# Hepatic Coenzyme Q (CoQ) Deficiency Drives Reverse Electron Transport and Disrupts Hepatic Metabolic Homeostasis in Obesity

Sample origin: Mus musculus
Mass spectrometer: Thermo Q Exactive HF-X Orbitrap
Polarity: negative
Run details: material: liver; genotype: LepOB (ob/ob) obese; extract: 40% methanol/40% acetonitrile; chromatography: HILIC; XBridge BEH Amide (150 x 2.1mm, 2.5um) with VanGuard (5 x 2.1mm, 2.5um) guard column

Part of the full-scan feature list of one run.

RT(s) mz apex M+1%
542 76.970 1.5e5 -
542 165.020 1.4e5 8
542 90.971 1.3e5 -
542 99.926 1.2e5 -
542 96.970 7.9e4 -
542 168.991 4.1e4 -
542 315.927 2.2e4 -
542 174.962 2.1e4 -
542 157.051 1.8e4 -
542 278.001 1.7e4 -
544 135.030 4.0e4 -
544 159.066 2.4e4 -
544 253.087 2.2e4 -
544 187.061 1.8e4 -
545 744.106 2.1e5 33
545 684.085 1.9e5 21
545 562.036 1.1e5 -
545 760.072 6.2e4 -
545 248.984 5.4e4 -
545 724.078 4.9e4 -
545 758.092 4.0e4 -
545 328.957 3.1e4 -
545 308.099 2.9e4 -
545 784.100 2.8e4 -
545 175.061 2.5e4 -
545 806.082 2.5e4 -
545 318.922 2.4e4 -
545 212.963 1.9e4 -
546 189.052 2.1e5 -
546 158.993 1.6e5 -
546 276.875 1.4e5 -
546 317.922 1.3e5 -
546 242.904 1.1e5 -
546 645.079 1.0e5 -
546 260.914 9.9e4 -
546 156.997 9.7e4 -
546 406.934 9.4e4 -
546 100.969 7.8e4 -
546 408.930 7.5e4 -
546 300.874 7.4e4 -
546 78.966 7.1e4 -
546 145.051 6.7e4 -
546 181.940 6.6e4 -
546 301.908 6.4e4 -
546 322.877 5.9e4 -
546 262.909 5.6e4 -
546 299.912 5.5e4 -
546 388.948 5.3e4 -
546 292.900 4.0e4 -
546 284.914 3.8e4 -
546 202.946 3.6e4 -
546 88.988 3.4e4 -
546 202.981 3.2e4 -
546 277.875 3.0e4 -
546 142.979 2.8e4 -
546 198.897 2.7e4 -
546 224.948 2.7e4 -
546 458.825 2.3e4 -
546 320.056 2.2e4 -
546 97.976 2.1e4 -
546 299.933 2.1e4 -
546 122.022 1.8e4 -
546 300.930 1.7e4 -
548 100.968 2.0e5 -
548 298.933 1.8e5 -
548 374.860 1.7e5 21
548 258.918 1.5e5 -
548 158.939 1.5e5 -
548 99.972 1.5e5 -
548 298.879 1.4e5 -
548 177.949 1.3e5 -
548 296.883 1.3e5 -
548 235.920 1.0e5 -
548 256.922 1.0e5 -
548 380.847 8.0e4 -
548 650.039 7.7e4 -
548 297.937 7.6e4 -
548 290.903 7.3e4 -
548 200.893 6.4e4 -
548 295.941 6.2e4 -
548 254.927 5.7e4 -
548 319.918 5.3e4 -
548 182.938 5.3e4 -
548 438.818 4.0e4 -
548 436.822 3.9e4 -
548 434.827 3.7e4 -
548 400.892 3.7e4 -
548 456.829 3.3e4 -
548 299.878 2.9e4 -
548 337.849 2.9e4 -
548 259.918 2.8e4 -
548 160.934 2.8e4 -
548 726.025 2.8e4 -
548 454.833 2.7e4 -
548 402.888 2.6e4 -
548 195.914 2.5e4 -
548 710.060 2.5e4 -
548 342.921 2.3e4 -
548 687.059 2.3e4 -
548 514.800 2.3e4 -
548 297.883 2.1e4 -
548 278.871 2.1e4 -
548 215.937 2.1e4 -
548 173.046 1.9e4 -
548 452.838 1.9e4 -
548 143.035 1.8e4 -
549 314.894 2.0e5 -
549 260.952 1.9e5 -
549 117.929 1.7e5 -
549 99.926 1.6e5 -
549 312.898 1.5e5 -
549 156.943 1.4e5 -
549 200.986 1.0e5 -
549 294.887 7.8e4 -
549 262.948 5.7e4 -
549 198.990 5.4e4 -
549 372.864 4.5e4 -
549 315.893 4.2e4 -
549 258.957 3.5e4 -
549 313.897 3.2e4 -
549 338.930 3.1e4 -
549 340.926 3.1e4 -
549 261.952 2.9e4 -
549 140.987 2.1e4 -
549 432.831 1.8e4 -
549 295.887 1.6e4 -
550 240.871 1.4e5 -
550 352.856 9.7e4 25
550 147.030 9.0e4 -
550 179.038 7.2e4 -
550 236.871 5.3e4 -
550 242.873 5.1e4 -
550 175.953 4.0e4 -
550 159.894 3.3e4 -
550 311.015 2.9e4 -
550 178.963 2.2e4 -
550 430.834 1.7e4 -
551 115.004 1.5e5 -
551 237.871 1.1e5 -
551 238.870 9.3e4 -
551 82.030 8.7e4 -
551 234.872 8.3e4 -
551 100.986 7.9e4 -
551 239.872 5.4e4 -
551 165.041 4.5e4 -
551 366.993 4.3e4 -
551 103.004 4.1e4 -
551 401.006 3.0e4 -
551 318.848 1.6e4 -
553 345.011 1.4e5 -
553 405.032 1.3e5 -
553 427.014 1.1e5 -
553 448.996 3.2e4 -
553 509.017 3.1e4 -
553 168.043 2.9e4 -
553 156.895 2.8e4 -
553 503.000 2.0e4 -
553 111.020 1.9e4 -
553 158.893 1.8e4 -
556 352.946 3.1e4 -
556 386.921 1.9e4 -
557 204.971 1.7e5 -
557 100.986 9.0e4 -
557 162.960 8.0e4 -
557 270.943 8.0e4 -
557 188.940 6.4e4 -
557 286.974 5.6e4 -
557 228.932 5.2e4 -
557 114.902 4.5e4 -
557 310.935 4.2e4 -
557 144.976 3.0e4 -
557 294.904 2.6e4 -
557 376.907 1.7e4 -
559 347.040 1.8e5 11
559 155.947 5.0e4 -
559 233.924 3.8e4 -
560 129.020 1.6e5 -
560 111.009 4.4e4 -
560 321.131 2.6e4 -
560 140.987 1.9e4 -
560 671.012 1.8e4 -
561 445.053 2.1e5 -
561 609.012 1.2e5 13
561 273.891 9.3e4 -
561 282.020 6.5e4 -
561 598.021 5.8e4 -
561 630.994 5.3e4 -
561 292.892 4.5e4 -
561 310.902 4.4e4 24
561 208.935 4.0e4 -
561 197.994 3.8e4 -
561 691.016 3.6e4 -
561 669.033 3.6e4 -
561 273.038 3.5e4 -
561 587.532 3.5e4 -
561 221.031 3.3e4 -
561 663.016 2.9e4 -
561 178.984 2.7e4 -
561 684.999 2.2e4 -
561 250.982 1.9e4 -
561 370.869 1.8e4 -
561 278.001 1.6e4 -
563 292.946 5.4e4 -
563 256.961 3.6e4 -
565 503.162 4.1e4 -
565 390.056 3.5e4 -
565 563.184 3.4e4 -
565 159.894 2.9e4 -
565 154.028 2.2e4 -
565 354.044 1.6e4 -
567 160.893 3.4e4 -
567 161.894 2.2e4 -
567 164.896 1.9e4 -
568 162.894 4.6e4 -
570 175.025 3.5e4 -
571 254.959 3.7e4 -
571 304.940 2.5e4 -
571 194.947 2.2e4 -
571 260.893 1.9e4 -
572 282.958 8.9e4 -
572 216.929 5.4e4 -
572 276.941 4.4e4 -
572 240.947 3.6e4 -
572 298.932 3.3e4 -
572 141.921 3.2e4 -
572 364.961 2.7e4 -
572 342.896 2.0e4 -
572 278.932 1.7e4 -
572 336.879 1.7e4 -
572 145.914 1.6e4 -
574 273.883 2.0e5 7
574 274.879 1.5e5 -
574 174.947 1.1e5 -
574 350.861 1.0e5 30
574 337.083 9.5e4 -
574 260.976 8.7e4 -
574 196.905 8.5e4 17
574 134.895 8.1e4 -
574 144.916 7.7e4 -
574 270.889 5.0e4 -
574 276.875 4.9e4 16
574 200.955 3.8e4 -
574 358.944 3.1e4 -
574 136.892 2.7e4 -
574 428.838 2.0e4 -
574 133.077 2.0e4 -
574 141.048 2.0e4 -
574 176.936 1.8e4 -
574 234.959 1.8e4 -
574 306.919 1.8e4 -
574 193.911 1.7e4 -
575 114.934 2.1e5 -
575 118.927 1.2e5 -
575 95.980 1.0e5 -
575 82.030 8.6e4 -
575 222.015 7.7e4 -
575 314.930 6.6e4 16
575 176.896 6.5e4 -
575 237.953 5.5e4 -
575 255.881 5.1e4 -
575 100.926 3.4e4 -
575 177.903 3.1e4 -
575 259.971 3.1e4 -
575 304.018 2.6e4 -
575 218.943 2.5e4 -
575 187.906 2.4e4 -
575 326.000 2.4e4 -
576 194.858 2.1e4 -
578 629.136 2.1e5 -
580 146.046 3.3e4 -
583 384.033 3.5e4 -
583 140.987 2.0e4 -
584 132.982 1.8e5 -
584 100.986 9.2e4 -
586 96.960 1.9e5 -
586 204.971 1.4e5 -
586 232.979 1.4e5 -
586 156.944 2.4e4 -
586 157.873 2.1e4 -
586 371.036 2.0e4 -
586 160.962 1.6e4 -
587 261.038 2.1e4 -
589 235.954 2.2e4 -
589 178.984 1.6e4 -
590 519.157 6.1e4 -
590 212.033 5.7e4 -
590 738.006 2.6e4 -
590 428.478 2.1e4 -
590 202.946 1.9e4 -
592 338.067 1.1e5 13
592 181.917 4.0e4 -
592 399.508 1.6e4 -
593 673.561 3.2e4 -
593 137.908 2.8e4 -
593 706.033 2.3e4 -
593 239.970 2.2e4 -
593 205.036 2.1e4 -
593 157.872 1.9e4 -
594 203.835 2.1e5 -
594 191.020 1.5e5 -
594 304.061 1.2e5 -
594 676.053 1.0e5 26
594 684.050 8.6e4 45
594 633.127 8.3e4 21
594 683.051 7.7e4 48
594 448.004 7.6e4 -
594 668.066 7.4e4 -
594 321.993 6.3e4 -
594 716.024 6.1e4 30
594 306.077 4.6e4 -
594 260.071 4.5e4 -
594 672.560 4.1e4 -
594 251.839 4.0e4 -
594 366.991 4.0e4 -
594 306.067 3.4e4 24
594 319.044 3.2e4 -
594 694.543 3.2e4 -
594 337.523 3.1e4 -
594 695.543 3.0e4 -
594 320.985 2.9e4 -
594 770.030 2.7e4 -
594 323.992 2.6e4 -
594 395.501 2.5e4 -
594 705.034 2.3e4 -
594 355.498 2.3e4 -
594 314.894 2.2e4 -
594 368.989 2.1e4 -
594 655.109 2.1e4 -
594 135.929 2.1e4 -
594 792.020 2.0e4 -
594 367.999 1.6e4 -
594 663.584 1.6e4 -
594 582.014 1.6e4 -
596 269.890 2.1e5 -
596 205.833 2.1e5 -
596 136.967 1.7e5 -
596 271.888 1.7e5 5
596 179.919 9.8e4 -
596 138.965 7.6e4 -
596 92.977 6.2e4 -
596 207.830 5.5e4 -
596 354.499 4.3e4 -
596 670.063 3.9e4 52
596 270.857 3.8e4 -
596 312.898 3.5e4 -
596 203.854 3.5e4 -
596 201.855 3.3e4 -
596 398.509 2.8e4 -
596 776.046 2.7e4 -
596 669.561 2.0e4 -
596 417.487 1.9e4 -
597 94.976 2.7e4 -
597 272.854 2.5e4 -
600 114.921 2.1e5 -
600 667.065 2.1e5 -
600 116.900 1.9e5 -
600 160.908 1.5e5 -
600 221.801 1.4e5 -
600 114.920 1.4e5 -
600 334.026 1.3e5 26
600 669.060 1.1e5 -
600 82.030 8.8e4 -
600 225.796 8.5e4 -
600 212.800 6.3e4 -
600 180.924 4.6e4 -
600 333.530 4.2e4 -
600 178.816 3.8e4 -
600 181.917 3.7e4 -
600 689.048 3.6e4 38
600 180.935 2.8e4 -
600 335.025 2.3e4 -
600 157.873 1.8e4 -
600 256.809 1.7e4 -
601 116.918 6.1e4 -
601 118.897 5.7e4 -
601 216.796 3.8e4 -
603 214.798 5.6e4 -
603 122.985 2.3e4 -
603 182.059 2.0e4 -
603 344.020 1.7e4 -
604 159.887 9.9e4 -
604 244.059 2.2e4 -
604 227.794 2.0e4 -
604 157.916 1.6e4 -
605 132.982 2.1e5 -
605 223.799 1.7e5 -
605 236.759 1.5e5 -
605 138.860 1.5e5 -
605 116.899 1.2e5 -
605 341.026 5.5e4 -
605 604.070 4.0e4 -
605 176.818 2.8e4 -
605 194.877 1.8e4 -
607 192.879 4.2e4 -
608 161.885 2.9e4 -
610 289.116 5.0e4 -
613 238.757 2.9e4 -
613 216.924 2.5e4 -
613 278.001 2.2e4 -
613 248.847 1.7e4 -
